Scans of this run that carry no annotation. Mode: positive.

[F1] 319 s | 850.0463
Abundant (>40%): [807.9996]
Less abundant (10-40%): [563.9624 675.9804 808.9971 850.0522]
Low abundance (<10%): [229.1200 245.9340 523.9586 543.9583 655.9744]

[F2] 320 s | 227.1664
Abundant (>40%): [209.1536 227.1668]
Less abundant (10-40%): [120.0574 123.1152 127.1146 139.1125 149.8256 151.1081 197.1026 210.1557]

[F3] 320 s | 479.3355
Abundant (>40%): [461.2841 477.2914]
Less abundant (10-40%): [121.1003 133.0849 167.1056 175.1511 255.1679 459.3035 461.3163 462.3304]

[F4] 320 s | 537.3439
Abundant (>40%): [107.0875 437.2788 535.3143]
Less abundant (10-40%): [93.0740 95.0872 111.0811 127.0744 187.0605 199.0973 311.2219]

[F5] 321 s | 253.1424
Abundant (>40%): [110.1094 135.1223 139.1094 149.0944 189.1379 209.1499 217.1917 234.2066 237.2194 245.0546]

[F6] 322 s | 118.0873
Abundant (>40%): [118.0878]
Less abundant (10-40%): [77.0289]

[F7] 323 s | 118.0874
Abundant (>40%): [118.0868]
Less abundant (10-40%): [95.0212]

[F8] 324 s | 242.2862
Abundant (>40%): [242.2876]
Less abundant (10-40%): [111.0800 141.1293 163.0827 182.1720 183.1450 186.1572 200.2035 223.1305 225.1526]

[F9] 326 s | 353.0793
Abundant (>40%): [353.0791]
Less abundant (10-40%): [137.0618 170.1329 217.1558 291.1949 333.2572 334.2216 335.0179 351.2120]
Low abundance (<10%): [193.0861]

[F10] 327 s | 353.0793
Abundant (>40%): [353.0798]
Less abundant (10-40%): [105.0358 127.0802 217.1597 237.1589 295.2318 317.2078 319.2260 333.1980 335.2186]

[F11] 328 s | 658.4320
Abundant (>40%): [344.3156]
Less abundant (10-40%): [308.2934 326.3022 345.3181]
Low abundance (<10%): [113.0982 139.0742 171.1135 337.1034 339.1180 347.2163]

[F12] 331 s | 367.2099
Abundant (>40%): [365.1362 365.1996 365.2324]
Less abundant (10-40%): [99.0464 125.1304 158.0791 207.1388 245.1823 326.1406 349.2565]

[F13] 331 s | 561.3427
Abundant (>40%): [231.1312 443.2494 559.3243]
Less abundant (10-40%): [125.0923 227.1282 275.1241 345.2030 401.2364 403.2420 419.2385]

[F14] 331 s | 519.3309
Abundant (>40%): [517.3124 519.3290]
Less abundant (10-40%): [109.1006 175.1547 184.1118 193.0849 343.1798 500.3069 507.9937 516.3872]

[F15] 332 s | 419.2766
Abundant (>40%): [419.2762]
Low abundance (<10%): [93.0718 97.0626 101.0599 184.0771 239.1631 283.1532 321.1690 401.2611 403.1994]

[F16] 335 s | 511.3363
Abundant (>40%): [511.3416]
Low abundance (<10%): [143.1068 153.0956 191.1505 198.0571 209.1583 244.1790 305.1703 307.1512 467.2445]

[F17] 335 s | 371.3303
Abundant (>40%): [268.2636]
Less abundant (10-40%): [115.0891 116.0750 129.0647 131.0493 147.0747 223.0562 239.2525 337.2720 354.3044]

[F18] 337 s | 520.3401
Abundant (>40%): [149.0597 184.0757 293.1049 520.3454]
Less abundant (10-40%): [155.1059 211.1341 309.1660 375.2213 471.3454 517.3281]

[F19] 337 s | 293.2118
Abundant (>40%): [293.2141]
Less abundant (10-40%): [95.0876 149.1348 152.1181 179.1137 223.1367 237.1548 243.2112 249.2112 291.1898]

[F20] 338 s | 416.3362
Abundant (>40%): [416.3391]
Less abundant (10-40%): [197.1273]
Low abundance (<10%): [103.0419 143.1087 246.2087 251.1364 272.1662 372.2993 399.2249 414.3214]

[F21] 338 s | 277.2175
Abundant (>40%): [277.2191]
Less abundant (10-40%): [93.0684 123.0837 123.1128 135.1193 138.1092 147.1187 221.1241 257.0449]
Low abundance (<10%): [95.0870]

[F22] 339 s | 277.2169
Abundant (>40%): [277.2194]
Less abundant (10-40%): [91.0514 93.0711 107.0873 121.0951 135.1136 149.1314 259.2014]
Low abundance (<10%): [135.0809 159.1244]

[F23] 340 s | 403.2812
Abundant (>40%): [403.2814]
Less abundant (10-40%): [163.0704 171.1139 217.0449 253.1049 269.1519 351.2255 376.1842 401.2669 401.7032]

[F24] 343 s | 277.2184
Abundant (>40%): [277.2169]
Less abundant (10-40%): [109.1044 119.0824 121.1048 135.1133 149.0281 149.0968 179.1507 217.0934 233.1271]

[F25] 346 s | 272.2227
Abundant (>40%): [90.0567 272.2259]
Less abundant (10-40%): [125.0965 158.9674 167.1486 178.0906 181.1638 199.1756 237.2226 255.2328]

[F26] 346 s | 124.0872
Abundant (>40%): [124.0877]
Less abundant (10-40%): [107.0886]
Low abundance (<10%): [114.9713]

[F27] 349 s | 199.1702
Abundant (>40%): [181.1583 199.1662]
Less abundant (10-40%): [93.0682 107.0898 111.0847 141.0050 143.1133 156.1432 163.1464 164.1469]

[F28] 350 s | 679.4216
Abundant (>40%): [163.0646 167.0714 179.1079 217.1258 229.1457 265.2489 296.2922 357.2990 520.3231 677.4068]

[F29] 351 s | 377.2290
Abundant (>40%): [297.2394 377.2332]
Less abundant (10-40%): [143.1148 148.0866 173.1003 195.1272 298.2564 362.2504 375.2141 375.3416]

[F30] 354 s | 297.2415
Abundant (>40%): [158.1291 163.0746 176.1538 177.1654 179.1805 195.1366 258.2545 263.2417 280.2368 295.2257]

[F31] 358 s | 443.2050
Abundant (>40%): [443.2054]
Less abundant (10-40%): [363.3162]
Low abundance (<10%): [163.0742 171.1127 195.1215 196.1218 269.1658 363.2493 364.3172 378.3495]

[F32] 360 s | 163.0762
Abundant (>40%): [163.0747]
Less abundant (10-40%): [105.0343]

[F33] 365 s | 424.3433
Abundant (>40%): [322.3138 424.3400]
Less abundant (10-40%): [93.0650 143.1105 297.2415 323.3151]
Low abundance (<10%): [205.1962 225.1665 366.3221 409.3089]

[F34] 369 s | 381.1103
Abundant (>40%): [379.2531 381.1080]
Less abundant (10-40%): [133.0969 153.0957 180.1140 190.1663 239.1742 257.1113 334.2756 365.3045]

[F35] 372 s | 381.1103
Abundant (>40%): [381.1151]
Less abundant (10-40%): [281.1825 311.2430 322.3086 335.1914 379.2958]
Low abundance (<10%): [259.2106 269.1886 293.1326 379.2401]

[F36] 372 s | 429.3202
Abundant (>40%): [429.3187]
Less abundant (10-40%): [99.0823 241.1847 427.3093]
Low abundance (<10%): [111.1185 211.0920 267.0559 312.1996 383.1736 425.4988]

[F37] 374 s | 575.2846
Abundant (>40%): [575.2832]
Less abundant (10-40%): [495.3889]
Low abundance (<10%): [133.0848 177.1109 257.2497 455.3371 456.3413 495.3278 496.3943 573.4091]

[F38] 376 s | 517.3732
Abundant (>40%): [517.3728]
Less abundant (10-40%): [515.3665]
Low abundance (<10%): [89.0651 145.0525 161.1361 189.1640 207.1004 233.1369 247.2122 515.3047]

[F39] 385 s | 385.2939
Abundant (>40%): [385.2938]
Low abundance (<10%): [109.1051 111.1231 127.0770 228.1623 245.1381 329.1670 360.2339 383.2453 383.2701]

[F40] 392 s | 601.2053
Abundant (>40%): [601.2035]
Less abundant (10-40%): [233.0793 381.0930]
Low abundance (<10%): [133.0855 205.2016 281.2480 331.1922 361.2359 382.0974 479.1699]

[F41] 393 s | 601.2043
Abundant (>40%): [601.2054]
Less abundant (10-40%): [381.0940]
Low abundance (<10%): [233.0793 234.0824 283.1540 363.2581 415.2558 479.1625 599.3419 599.3886]

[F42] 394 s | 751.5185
Abundant (>40%): [751.5196]
Low abundance (<10%): [181.1254 184.0805 265.1027 621.4503 747.5609 748.4639 748.5106 748.5712 749.4423]

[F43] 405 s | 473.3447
Abundant (>40%): [473.3489]
Less abundant (10-40%): [105.0746 199.1179 219.1405 227.1474 279.2377 285.2184 437.3397 471.3006 471.3378]

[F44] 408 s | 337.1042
Abundant (>40%): [337.1054]
Less abundant (10-40%): [293.2129]
Low abundance (<10%): [97.1013 151.1110 165.1362 167.0708 175.1137 293.1783 335.2160 335.2516]

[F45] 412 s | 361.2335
Abundant (>40%): [129.0180 154.1302 163.0759 185.0882 259.1524 318.2036]
Less abundant (10-40%): [149.0341 275.2020 295.1544 359.2157]

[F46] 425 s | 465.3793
Abundant (>40%): [167.0558 223.0635 283.1794 297.0817 299.0641]
Less abundant (10-40%): [133.0885 177.1133 225.0429 301.0643 355.0757]

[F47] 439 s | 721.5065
Abundant (>40%): [721.5139]
Low abundance (<10%): [118.0934 209.1170 257.0503 287.2029 318.1578 345.2401 401.3036 489.2964 719.4903]

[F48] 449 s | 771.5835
Abundant (>40%): [173.1552 231.1968]
Less abundant (10-40%): [115.1126 117.0924 174.1586 249.2052 289.2372]
Low abundance (<10%): [175.1341 232.2003 771.5826]

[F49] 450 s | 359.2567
Abundant (>40%): [359.2557]
Less abundant (10-40%): [151.0980 159.1160 163.0847 165.1396 171.1473 177.1648 221.1633 357.2423]
Low abundance (<10%): [197.0757]

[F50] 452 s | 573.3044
Abundant (>40%): [573.3059]
Low abundance (<10%): [97.1045 239.0864 453.3619 454.3654 469.3494 493.3371 493.4003 571.3538 571.3901]

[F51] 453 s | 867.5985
Abundant (>40%): [867.5949]
Low abundance (<10%): [97.1049 179.0704 183.1373 529.2695 573.3024 574.3452 848.5326 864.6384 865.5408]

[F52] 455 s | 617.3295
Abundant (>40%): [617.3322]
Less abundant (10-40%): [497.3864]
Low abundance (<10%): [265.0996 317.1736 319.1817 498.3814 513.3759 537.4407 538.4340 615.4252]

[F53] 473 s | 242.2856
Abundant (>40%): [242.2887]
Low abundance (<10%): [202.1012]

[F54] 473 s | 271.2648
Abundant (>40%): [271.2653]
Less abundant (10-40%): [103.0730 167.1454 212.2149 229.2168 241.0437 252.2024]

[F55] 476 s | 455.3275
Abundant (>40%): [115.1122 117.0922 173.1550 231.1957]
Less abundant (10-40%): [81.0314 115.0765 233.1754 311.2223 375.3460 455.3305]

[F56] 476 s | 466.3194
Abundant (>40%): [466.3199]
Less abundant (10-40%): [115.1132 173.1532 211.1297 215.1325 445.3722 463.3791 464.3690]
Low abundance (<10%): [134.1106 193.1236]

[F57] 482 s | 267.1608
Abundant (>40%): [267.1619]
Less abundant (10-40%): [151.0734 209.0805 249.2646 250.1408]
Low abundance (<10%): [249.1405]

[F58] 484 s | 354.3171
Abundant (>40%): [97.0532 117.0733 307.2627 308.2737 313.2839 354.3220]
Less abundant (10-40%): [137.0809 175.1476 311.2832 332.3106]

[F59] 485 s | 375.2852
Abundant (>40%): [375.2838]
Low abundance (<10%): [101.0628 131.0819 151.0932 213.1016 303.2228 373.2253]

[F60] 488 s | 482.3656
Abundant (>40%): [115.1121 117.0909 173.1547]
Less abundant (10-40%): [81.0326 174.1570 175.1325 231.1967 233.1739 249.2074 291.2157]

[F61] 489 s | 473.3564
Abundant (>40%): [115.1137 117.0906 173.1532 175.1344 233.1763]
Less abundant (10-40%): [99.0787 116.1150 118.0929 291.2199 465.3404]

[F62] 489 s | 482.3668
Abundant (>40%): [115.1124 117.0932 173.1555]
Less abundant (10-40%): [81.0298 174.1555 175.1360 231.1930 233.1712 347.2727 429.2805]

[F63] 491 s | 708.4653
Abundant (>40%): [133.0894 182.9523 183.0999 239.0526 241.1064 263.2021 321.2466 335.9942 579.9847 706.4724]

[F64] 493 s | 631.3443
Abundant (>40%): [631.3495]
Low abundance (<10%): [133.0880 177.1163 413.2967 511.4046 551.4218 551.4471 629.3989 629.4297 629.4718]

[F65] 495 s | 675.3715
Abundant (>40%): [675.3704]
Low abundance (<10%): [174.1225 239.0892 319.1865 335.1896 419.3103 423.3192 555.4279 556.4310 673.4719]

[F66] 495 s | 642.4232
Abundant (>40%): [177.1125 639.9596 642.4221]
Less abundant (10-40%): [89.0615 159.0679 202.1397 337.1052 495.2684 639.4172 640.4418]

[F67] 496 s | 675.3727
Abundant (>40%): [675.3737]
Less abundant (10-40%): [555.4209]
Low abundance (<10%): [191.0872 221.1557 233.1888 234.1578 251.1188 556.4268 567.4033 673.4545]

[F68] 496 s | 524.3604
Abundant (>40%): [524.3601]
Less abundant (10-40%): [173.1548]
Low abundance (<10%): [115.1155 117.0900 135.0845 231.1929 256.1645 273.1711 405.2951 522.3856]

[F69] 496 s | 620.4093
Abundant (>40%): [177.0987 228.9116 254.9292 274.9375 289.9412 477.9893 540.0198 558.0173 617.4311 620.4169]

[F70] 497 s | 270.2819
Abundant (>40%): [270.2789]
Less abundant (10-40%): [121.0955 141.1239 155.0680 230.2263 252.2729]
Low abundance (<10%): [137.1319 169.1204 192.1139 256.1569]

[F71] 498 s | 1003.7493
Abundant (>40%): [173.1541 231.1962]
Less abundant (10-40%): [115.1132 117.0920 175.1354 233.1744 249.2059 289.2379 347.2812 1003.7520]

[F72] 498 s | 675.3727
Abundant (>40%): [675.3733]
Low abundance (<10%): [149.0359 175.1323 239.0831 555.4302 581.4611 595.4504 595.4894 673.4464 673.5128]

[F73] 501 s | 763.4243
Abundant (>40%): [763.4212]
Low abundance (<10%): [283.1059 337.1611 367.2692 643.4760 644.4943 645.4759 663.4789 683.5691 760.4969]

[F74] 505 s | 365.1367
Abundant (>40%): [365.1376]
Less abundant (10-40%): [363.1761]
Low abundance (<10%): [99.0432 109.1045 150.0581 243.0964 263.1647 267.0880 325.1620 363.2511]

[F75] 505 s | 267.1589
Abundant (>40%): [99.0423 147.1135 149.0666 165.1582 181.0846 209.0698 250.1449]
Less abundant (10-40%): [218.2532 249.1484]

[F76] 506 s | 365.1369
Abundant (>40%): [365.1349]
Low abundance (<10%): [153.0195 177.0916 179.0665 185.1552 205.1977 269.1380 295.1533 305.2120 363.2419]

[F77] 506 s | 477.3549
Abundant (>40%): [477.3565]
Less abundant (10-40%): [97.0692 101.0685 123.0605 179.0676 265.1700 278.1576 287.1310 302.1470 475.4383]

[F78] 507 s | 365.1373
Abundant (>40%): [365.1370]
Low abundance (<10%): [109.0616 219.0914 249.1198 277.1425 307.1414 308.1906 347.1370 363.1758 363.2203]

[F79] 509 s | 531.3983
Abundant (>40%): [115.1130 117.0918 173.1538 175.1339 233.1760]
Less abundant (10-40%): [291.2178]
Low abundance (<10%): [101.0974 115.0749 174.1577 349.2615]

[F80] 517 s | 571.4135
Abundant (>40%): [115.1115 117.0912 173.1528 175.1332]
Less abundant (10-40%): [81.0321 101.0977 174.1582 231.1964 233.1780 429.2819]

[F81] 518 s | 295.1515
Abundant (>40%): [295.1546]
Less abundant (10-40%): [111.0816 157.0867 199.1734 249.1076 251.1997 251.2388 277.1816 278.1089 293.1786]

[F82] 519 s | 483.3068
Abundant (>40%): [483.3076]
Less abundant (10-40%): [481.2516]
Low abundance (<10%): [95.0853 165.0486 185.1176 223.0979 239.0470 277.1333 283.1446 337.1566]

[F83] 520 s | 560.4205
Abundant (>40%): [115.1131 117.0924 173.1559 175.1351 233.1763]
Less abundant (10-40%): [115.0786 231.1971 291.2208]
Low abundance (<10%): [174.1560 407.3059]

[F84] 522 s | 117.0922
Abundant (>40%): [117.0616]

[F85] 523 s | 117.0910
Abundant (>40%): [116.1092]

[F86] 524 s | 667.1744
Abundant (>40%): [355.0696 359.0355 429.0984 430.0972 665.5482]
Less abundant (10-40%): [147.0627 189.1148 361.0311 431.0910 582.4075]

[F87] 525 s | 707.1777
Abundant (>40%): [175.1375 448.1223 664.0875 707.1690]
Less abundant (10-40%): [203.1242 225.0440 350.1923 433.2542 579.9780 705.4370]

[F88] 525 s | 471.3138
Abundant (>40%): [123.0454 125.0942 185.1043 200.1632 211.0765 281.0562 432.3701 469.2331 469.3282 469.3680]

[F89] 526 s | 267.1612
Abundant (>40%): [219.0150 238.9065 249.1425 251.1620]

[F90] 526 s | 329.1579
Abundant (>40%): [329.1564]
Less abundant (10-40%): [137.0992 151.1145 165.1177 174.1247 183.0643 185.0766 235.2455 269.1758 291.2180]

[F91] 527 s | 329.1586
Abundant (>40%): [329.1577]
Less abundant (10-40%): [99.0447 222.8697 255.1138 327.1400 327.1749 327.2443]
Low abundance (<10%): [239.0883 239.1223 309.2017]

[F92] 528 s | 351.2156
Abundant (>40%): [351.2172]
Less abundant (10-40%): [191.1780 205.0850 253.1489 290.1838 308.1319 349.1171 349.1772 349.2131 349.2787]

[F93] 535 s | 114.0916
Abundant (>40%): [114.0918]
Less abundant (10-40%): [114.1327]

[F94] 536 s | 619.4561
Abundant (>40%): [115.1133 117.0914 173.1556 175.1336 233.1784 540.0095]
Less abundant (10-40%): [101.0961 291.2162 309.9565 349.2583]

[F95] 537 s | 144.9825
Abundant (>40%): [121.9680 144.9831]
Low abundance (<10%): [131.9620]

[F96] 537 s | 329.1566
Abundant (>40%): [329.1593]
Less abundant (10-40%): [99.0472 109.0999 123.0404 123.0860 247.0391 263.2307 270.2880 283.1507 327.2578]

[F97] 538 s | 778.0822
Abundant (>40%): [693.9969]
Less abundant (10-40%): [561.9706 695.0004 736.0430 775.6024]
Low abundance (<10%): [246.9233 282.0490 445.1241 541.9660 737.3883]

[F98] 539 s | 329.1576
Abundant (>40%): [329.1576]
Less abundant (10-40%): [90.0541 93.0713 98.1057 113.0962 121.0652 171.0994 183.0602 233.1930 290.1463]

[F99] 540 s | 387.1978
Abundant (>40%): [387.2004]
Less abundant (10-40%): [115.0736 116.1043 153.0937 155.0722 177.1006 177.1332 255.1176 355.0810 385.2531]

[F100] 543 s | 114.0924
Abundant (>40%): [114.0925]
Less abundant (10-40%): [113.0729]

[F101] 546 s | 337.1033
Abundant (>40%): [337.1029]
Low abundance (<10%): [97.0087 111.1133 160.1189 167.0704 193.0789 223.0425 320.2780 321.3156 335.1794]

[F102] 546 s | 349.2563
Abundant (>40%): [148.0730 151.1527 174.9921 243.1470 269.1793]
Less abundant (10-40%): [347.2767]

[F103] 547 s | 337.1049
Abundant (>40%): [337.1049]
Low abundance (<10%): [106.0498 114.1003 171.1455 223.0640 280.2158 321.3140 335.1499 335.1779 335.2228]

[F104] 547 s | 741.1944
Abundant (>40%): [299.0643 503.1106]
Less abundant (10-40%): [225.0419 239.0965 281.0502 300.0638 359.0310 429.0903 504.1111 505.1086]

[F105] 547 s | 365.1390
Abundant (>40%): [365.1386]
Less abundant (10-40%): [363.1804 363.2169]
Low abundance (<10%): [115.1083 219.1374 235.1235 245.1402 279.1656 291.1455 318.1815]

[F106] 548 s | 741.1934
Abundant (>40%): [299.0631 503.1082]
Less abundant (10-40%): [239.0968 300.0641 355.0689 359.0291 429.0901 430.0916 504.1087 505.1056]

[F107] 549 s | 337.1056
Abundant (>40%): [337.1078]
Less abundant (10-40%): [109.0694 163.1493 197.1549 207.1960 261.2709 265.1586 289.1794 319.2256 322.3196]

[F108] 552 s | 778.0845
Abundant (>40%): [693.9884]
Less abundant (10-40%): [561.9626 694.9954 736.0447 778.0841]
Low abundance (<10%): [246.9255 297.9384 332.9744 429.9647 521.9655]

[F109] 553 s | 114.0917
Abundant (>40%): [114.0937]
Less abundant (10-40%): [113.0723 114.0305 114.0570]

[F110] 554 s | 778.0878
Abundant (>40%): [693.9939]
Less abundant (10-40%): [317.9386 449.9661 736.0369 778.0911]
Low abundance (<10%): [237.9413 243.9459 297.9277 309.1452 561.9620]

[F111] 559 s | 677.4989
Abundant (>40%): [115.1122 117.0905 173.1535 175.1348 233.1770]
Less abundant (10-40%): [159.1391 231.1969 291.2189 349.2563 407.3040]

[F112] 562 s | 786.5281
Abundant (>40%): [124.0878 663.4548]
Less abundant (10-40%): [125.0885 327.0780 439.2095 495.2663 551.3218 664.4556]
Low abundance (<10%): [607.3801 608.3751]

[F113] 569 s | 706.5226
Abundant (>40%): [115.1137 117.0924 173.1559 175.1365 233.1769]
Less abundant (10-40%): [116.1201 231.1965 291.2177 349.2614 407.2996]

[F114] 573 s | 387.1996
Abundant (>40%): [385.2660 385.2922 387.1994]
Less abundant (10-40%): [112.1246 113.0676 139.1104 291.1696 310.2054 329.0140 341.1974]

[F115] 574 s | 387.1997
Abundant (>40%): [387.1995]
Less abundant (10-40%): [99.0490 99.0665 115.0779 178.1716 197.1187 223.0629 309.2180 355.0735 385.2494]

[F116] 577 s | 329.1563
Abundant (>40%): [329.1598]
Less abundant (10-40%): [99.0842 137.0605 168.1125 179.1456 209.1134 250.0337 269.1985 282.2784 327.2056]

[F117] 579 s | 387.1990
Abundant (>40%): [387.1977]
Less abundant (10-40%): [96.0877 181.0863 209.1569 223.0731 253.1496 309.1768 385.2003 385.2693 385.3101]

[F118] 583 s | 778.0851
Abundant (>40%): [693.9905 778.0834]
Less abundant (10-40%): [116.1207 173.1519 233.1740 299.0968 429.9553 561.9773 736.0405]
Low abundance (<10%): [173.0931]

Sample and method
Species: Homo sapiens
MS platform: maXis
Study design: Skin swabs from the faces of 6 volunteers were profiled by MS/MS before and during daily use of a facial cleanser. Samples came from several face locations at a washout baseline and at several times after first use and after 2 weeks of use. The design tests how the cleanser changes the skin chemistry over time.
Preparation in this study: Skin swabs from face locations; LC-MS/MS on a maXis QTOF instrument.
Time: end of washout, week 4
Treatment: no cleanser (washout, water only)
Material: facial skin swab
Project: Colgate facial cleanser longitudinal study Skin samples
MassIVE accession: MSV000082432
